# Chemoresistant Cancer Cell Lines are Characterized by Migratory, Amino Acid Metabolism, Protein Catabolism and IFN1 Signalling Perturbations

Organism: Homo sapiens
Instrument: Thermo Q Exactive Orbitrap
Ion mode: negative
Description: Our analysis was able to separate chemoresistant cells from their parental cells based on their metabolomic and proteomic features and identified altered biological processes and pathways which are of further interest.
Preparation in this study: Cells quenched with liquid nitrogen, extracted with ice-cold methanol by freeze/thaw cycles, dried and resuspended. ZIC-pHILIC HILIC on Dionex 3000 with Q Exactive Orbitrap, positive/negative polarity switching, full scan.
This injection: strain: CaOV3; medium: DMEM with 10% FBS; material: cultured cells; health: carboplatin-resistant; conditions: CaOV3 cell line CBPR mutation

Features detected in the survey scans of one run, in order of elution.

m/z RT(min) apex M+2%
89.024 0.21 4.4e6 -
89.024 0.37 4.5e6 -
134.846 0.46 6.4e5 -
132.849 0.46 5.9e5 -
134.845 0.63 6.3e5 -
89.024 0.77 4.2e6 -
89.024 0.90 4.6e6 -
89.024 1.05 4.2e6 -
134.857 1.16 7.6e5 -
134.848 1.16 5.8e5 -
89.024 1.18 4.4e6 -
89.024 1.31 4.5e6 -
134.857 1.46 6.9e5 -
132.878 1.48 5.7e5 -
89.024 1.57 4.2e6 -
134.883 1.61 5.9e5 -
89.024 1.63 4.5e6 -
89.024 1.90 4.2e6 -
134.846 2.01 6.8e5 -
132.849 2.01 6.0e5 -
96.935 2.04 1.8e6 -
89.024 2.07 4.6e6 -
89.024 2.24 3.9e6 -
132.878 2.27 6.9e5 -
132.857 2.30 5.7e5 -
89.024 2.40 4.4e6 -
89.024 2.54 4.2e6 -
134.857 2.55 7.3e5 -
96.935 2.60 1.9e6 -
89.024 2.70 3.8e6 -
478.623 2.70 6.0e5 -
132.878 2.73 6.6e5 -
216.795 2.73 6.1e5 -
336.654 2.78 8.2e5 -
561.562 2.80 7.0e5 -
89.024 2.84 3.9e6 -
563.560 2.90 9.9e5 -
214.798 2.93 1.2e6 -
212.800 2.96 6.8e5 -
89.024 2.99 4.1e6 -
819.516 2.99 6.3e5 -
672.457 2.99 6.2e5 -
771.516 2.99 5.9e5 -
287.142 3.01 1.5e6 -
465.305 3.02 7.8e5 -
773.530 3.02 6.5e5 -
670.458 3.02 6.5e5 -
274.126 3.04 1.9e6 -
885.548 3.05 1.7e6 -
887.562 3.05 1.7e6 -
859.532 3.05 9.8e5 -
280.134 3.05 9.4e5 -
587.200 3.05 9.1e5 -
861.547 3.05 9.0e5 -
883.532 3.05 7.9e5 -
565.558 3.05 7.8e5 -
760.511 3.05 7.5e5 -
786.527 3.07 1.4e6 -
788.542 3.07 1.2e6 -
1175.774 3.07 8.8e5 48
585.203 3.08 8.7e5 -
833.516 3.08 8.4e5 -
266.119 3.08 7.4e5 -
915.596 3.08 7.1e5 -
655.420 3.08 6.0e5 -
272.119 3.10 1.1e6 -
134.847 3.10 9.8e5 -
132.850 3.10 8.6e5 -
132.878 3.11 1.2e6 -
259.111 3.13 2.4e6 -
394.695 3.13 1.3e6 -
134.886 3.13 1.1e6 -
134.874 3.13 1.1e6 -
283.800 3.13 5.6e5 -
535.281 3.14 4.1e6 -
340.203 3.14 1.9e6 -
134.854 3.14 1.6e6 -
392.697 3.14 1.3e6 -
319.240 3.14 1.0e6 -
481.630 3.14 9.0e5 -
132.886 3.14 8.5e5 -
167.836 3.16 2.3e6 -
134.857 3.16 1.6e6 -
437.231 3.16 1.0e6 -
396.217 3.16 1.0e6 -
134.882 3.16 9.7e5 -
309.173 3.17 3.3e6 -
321.241 3.17 8.7e5 -
283.306 3.19 2.6e6 -
353.199 3.19 1.9e6 -
421.225 3.19 1.6e6 -
134.845 3.19 1.0e6 -
132.848 3.19 8.9e5 -
381.230 3.19 7.9e5 -
336.326 3.20 4.3e6 -
741.605 3.20 1.5e6 -
307.263 3.20 1.2e6 -
465.287 3.20 1.0e6 -
483.628 3.20 7.7e5 -
715.469 3.20 7.5e5 -
399.310 3.20 5.7e5 -
283.231 3.22 4.5e6 -
309.279 3.22 1.7e6 -
398.326 3.22 1.0e6 -
280.236 3.22 9.9e5 -
427.286 3.22 9.3e5 -
303.233 3.23 1.4e6 -
397.224 3.23 1.1e6 -
455.318 3.23 1.1e6 -
421.306 3.23 1.0e6 -
221.811 3.23 7.1e5 -
312.172 3.25 3.6e6 -
641.572 3.25 3.3e6 -
818.553 3.25 1.7e6 -
286.273 3.25 1.7e6 -
319.760 3.25 9.2e5 -
723.595 3.26 4.6e6 -
327.232 3.26 2.7e6 -
403.304 3.26 2.5e6 -
388.155 3.26 9.8e5 -
92.067 3.26 8.8e5 -
355.284 3.26 8.7e5 -
427.970 3.26 8.0e5 -
221.789 3.26 7.6e5 -
639.558 3.26 6.1e5 -
375.311 3.28 3.8e6 -
305.248 3.28 1.3e6 -
722.597 3.28 1.2e6 -
640.400 3.28 1.2e6 -
717.480 3.28 1.0e6 -
391.262 3.28 1.0e6 -
283.289 3.29 3.2e6 -
254.221 3.29 1.5e6 -
267.233 3.29 1.3e6 -
265.133 3.29 1.1e6 -
343.169 3.29 1.0e6 -
255.277 3.31 4.3e6 -
283.316 3.31 2.7e6 -
820.567 3.31 1.8e6 -
298.247 3.31 1.6e6 -
611.524 3.31 1.2e6 -
659.546 3.32 4.3e6 -
716.611 3.32 3.4e6 -
255.187 3.32 3.2e6 -
283.211 3.32 2.1e6 -
337.053 3.32 1.5e6 -
371.279 3.32 1.4e6 -
337.330 3.32 1.4e6 -
615.546 3.32 7.7e5 -
375.272 3.34 1.7e6 -
295.227 3.34 1.5e6 -
348.283 3.34 1.4e6 -
667.531 3.35 3.2e6 -
418.317 3.35 2.8e6 -
299.259 3.35 2.7e6 -
248.079 3.35 2.7e6 -
740.499 3.35 1.3e6 -
420.296 3.35 1.1e6 -
379.216 3.35 7.6e5 -
410.221 3.37 2.9e6 -
251.201 3.37 2.3e6 -
694.566 3.37 1.6e6 -
270.252 3.37 1.4e6 -
412.218 3.37 1.1e6 -
277.180 3.38 4.0e6 -
223.170 3.38 2.6e6 -
387.694 3.38 8.7e5 -
409.201 3.38 8.6e5 -
668.535 3.40 1.5e6 -
191.136 3.40 1.2e6 -
427.287 3.40 1.1e6 -
301.238 3.40 1.1e6 -
196.866 3.40 6.4e5 -
94.980 3.40 5.7e5 -
255.211 3.41 3.9e6 -
390.285 3.41 3.6e6 -
213.186 3.41 3.6e6 -
271.227 3.41 3.5e6 -
255.180 3.41 3.5e6 -
696.565 3.41 2.6e6 -
239.128 3.41 1.5e6 -
689.583 3.41 1.4e6 -
192.173 3.41 1.1e6 -
221.154 3.43 1.9e6 -
557.478 3.43 1.3e6 -
357.784 3.44 3.4e6 -
199.134 3.44 2.1e6 -
187.866 3.44 8.3e5 -
371.299 3.46 3.3e6 -
353.048 3.46 1.5e6 -
267.196 3.46 1.1e6 -
846.583 3.46 9.5e5 -
205.159 3.47 1.7e6 -
447.216 3.47 1.1e6 -
236.105 3.47 1.1e6 -
357.282 3.49 3.5e6 -
269.212 3.49 3.2e6 -
331.275 3.49 1.5e6 -
345.264 3.49 1.2e6 -
258.241 3.49 1.2e6 -
